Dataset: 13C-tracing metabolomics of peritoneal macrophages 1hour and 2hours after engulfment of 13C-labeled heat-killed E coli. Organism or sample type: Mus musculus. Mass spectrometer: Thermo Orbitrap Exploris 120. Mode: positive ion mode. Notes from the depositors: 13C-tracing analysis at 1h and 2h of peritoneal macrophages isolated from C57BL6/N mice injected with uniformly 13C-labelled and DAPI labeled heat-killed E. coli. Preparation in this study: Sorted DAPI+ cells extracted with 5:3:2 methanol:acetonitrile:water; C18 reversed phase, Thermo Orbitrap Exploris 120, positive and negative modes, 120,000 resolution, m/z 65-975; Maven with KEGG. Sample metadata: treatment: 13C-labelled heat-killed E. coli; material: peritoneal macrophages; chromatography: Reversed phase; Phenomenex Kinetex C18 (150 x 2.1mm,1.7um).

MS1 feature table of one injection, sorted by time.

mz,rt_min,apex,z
179.129,2.28,1.2e5,-
161.082,2.28,1.0e5,-
397.201,2.28,8.5e4,-
183.988,2.28,8.4e4,-
142.098,2.28,8.2e4,-
892.544,2.28,7.9e4,-
81.595,2.28,6.2e4,-
114.074,2.28,5.2e4,-
156.150,2.28,5.2e4,-
222.171,2.28,5.0e4,-
167.093,2.28,4.8e4,-
210.171,2.28,4.6e4,-
183.124,2.28,4.5e4,-
338.290,2.29,1.4e5,-
181.145,2.29,1.2e5,-
321.264,2.29,1.1e5,-
848.517,2.29,1.1e5,1
759.070,2.29,8.1e4,2
115.087,2.29,8.1e4,-
343.245,2.29,7.7e4,-
112.520,2.29,7.1e4,-
382.316,2.29,6.9e4,-
193.145,2.29,6.5e4,-
166.097,2.29,5.9e4,-
372.347,2.29,5.9e4,-
195.160,2.29,5.3e4,-
164.118,2.29,5.3e4,-
618.364,2.29,4.7e4,-
700.573,2.29,9.5e5,1
722.555,2.29,9.0e5,1
811.605,2.29,5.2e5,-
770.607,2.29,4.4e5,-
796.622,2.29,4.3e5,1
794.606,2.29,3.4e5,-
546.488,2.29,2.4e5,-
243.136,2.29,2.4e5,-
620.380,2.29,1.9e5,1
625.335,2.29,1.5e5,1
281.295,2.29,1.5e5,-
804.489,2.29,1.3e5,-
